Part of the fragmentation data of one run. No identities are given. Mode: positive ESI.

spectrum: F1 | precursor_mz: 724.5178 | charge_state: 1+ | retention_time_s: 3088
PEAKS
185.0787(70)
186.0725(41)
344.2449(103)
346.2459(40)
387.8848(27)
486.1577(93)
578.6164(63)
579.8058(144)
598.4567(479)
600.5084(999)
601.5550(568)
664.6414(168)
701.1365(92)
705.8109(30)
$$$$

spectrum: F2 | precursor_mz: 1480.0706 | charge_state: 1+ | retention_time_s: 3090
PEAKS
720.5504(884)
721.5670(846)
722.6147(178)
732.5703(67)
733.6080(45)
734.7606(140)
735.7013(65)
748.6913(45)
758.5698(834)
759.5891(999)
760.5437(262)
772.6722(133)
773.6002(196)
904.6758(68)
942.7123(60)
1225.8243(71)
1420.1655(78)
1421.1798(51)
$$$$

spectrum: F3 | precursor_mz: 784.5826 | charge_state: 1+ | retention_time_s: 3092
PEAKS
184.0017(999)
185.0308(92)
186.0749(52)
482.4452(45)
522.5229(38)
601.5819(129)
725.6027(360)
$$$$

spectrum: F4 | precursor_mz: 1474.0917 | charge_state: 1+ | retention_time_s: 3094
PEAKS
714.5612(152)
715.5712(139)
716.5755(999)
729.5931(48)
730.6819(78)
732.6602(102)
742.5938(210)
756.6552(44)
758.5830(806)
759.6459(274)
760.6359(39)
767.6871(35)
772.6296(122)
773.6298(28)
899.7859(33)
941.6901(126)
1414.2102(36)
1415.1775(61)
$$$$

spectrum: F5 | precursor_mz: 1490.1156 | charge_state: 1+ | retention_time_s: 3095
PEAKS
730.6549(35)
731.6553(27)
732.5809(916)
746.6482(149)
758.5798(999)
772.6785(187)
915.6132(47)
941.6678(87)
1431.1522(58)
$$$$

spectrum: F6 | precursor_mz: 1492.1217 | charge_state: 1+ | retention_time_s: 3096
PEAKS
732.5519(732)
733.5798(933)
734.6295(227)
746.6820(124)
747.5854(147)
748.5847(34)
758.5769(791)
759.5930(999)
760.5651(305)
772.6133(101)
773.6616(160)
774.6105(39)
915.6649(36)
916.7749(47)
941.6852(49)
942.6721(66)
1432.3331(46)
1433.1873(59)
$$$$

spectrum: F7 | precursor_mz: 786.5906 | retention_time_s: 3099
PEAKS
183.9980(999)
185.0089(236)
186.0777(104)
503.3738(29)
645.7371(28)
727.6652(29)
$$$$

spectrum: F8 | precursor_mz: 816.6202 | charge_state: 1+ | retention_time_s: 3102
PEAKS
184.0967(323)
369.3516(20)
395.2280(23)
522.5750(35)
630.6831(40)
631.7128(145)
675.6665(999)
718.5277(451)
756.8525(109)
757.6609(246)
758.2819(27)
771.7515(43)
798.6847(57)
$$$$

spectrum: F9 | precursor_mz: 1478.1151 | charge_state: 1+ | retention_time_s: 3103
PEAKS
720.6150(856)
721.6389(188)
732.7260(24)
734.5573(137)
735.6680(34)
746.6489(40)
758.6459(999)
759.6294(282)
772.6351(121)
773.6259(38)
903.6818(40)
941.6204(58)
1419.1555(54)
1420.2097(35)
$$$$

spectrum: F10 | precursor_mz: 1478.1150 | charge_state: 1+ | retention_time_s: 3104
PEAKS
717.5876(21)
718.6304(33)
719.7826(56)
720.5727(897)
721.6432(23)
732.6135(53)
734.6111(134)
746.6685(64)
758.5997(999)
759.6270(62)
760.6368(32)
772.6046(149)
903.7059(50)
941.6200(64)
1419.0588(79)
$$$$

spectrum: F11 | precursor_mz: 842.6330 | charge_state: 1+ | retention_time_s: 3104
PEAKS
184.0131(999)
335.2590(22)
380.2560(23)
464.6676(114)
480.5694(20)
530.2428(40)
556.5364(26)
577.1641(30)
601.6036(67)
659.4125(31)
747.5640(25)
748.6185(36)
755.5208(24)
782.6064(106)
783.7393(60)
797.8414(93)
809.2927(22)
824.5615(122)
$$$$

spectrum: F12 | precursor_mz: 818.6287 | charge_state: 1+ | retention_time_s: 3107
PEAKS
184.0522(999)
185.2118(27)
428.2631(29)
533.3547(56)
537.5598(27)
631.8453(39)
633.6567(50)
635.6176(104)
677.4785(519)
678.7233(27)
720.6250(517)
731.5317(36)
758.7802(83)
759.6136(518)
761.1139(45)
762.6309(57)
789.5273(43)
800.8496(239)
$$$$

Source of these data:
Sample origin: Homo sapiens
Instrument: LTQ Orbitrap Velos
Study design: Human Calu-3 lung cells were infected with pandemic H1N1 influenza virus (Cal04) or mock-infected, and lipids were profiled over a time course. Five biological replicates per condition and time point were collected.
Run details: method: lipidomics LC-MS/MS, positive mode, C18 column, LTQ Orbitrap Velos; treatment: mock infection; strain: Calu-3; material: cultured lung cells, lipid extract; time: 7 h; extract: MPLEx chloroform/methanol, organic phase (lipids)
Project: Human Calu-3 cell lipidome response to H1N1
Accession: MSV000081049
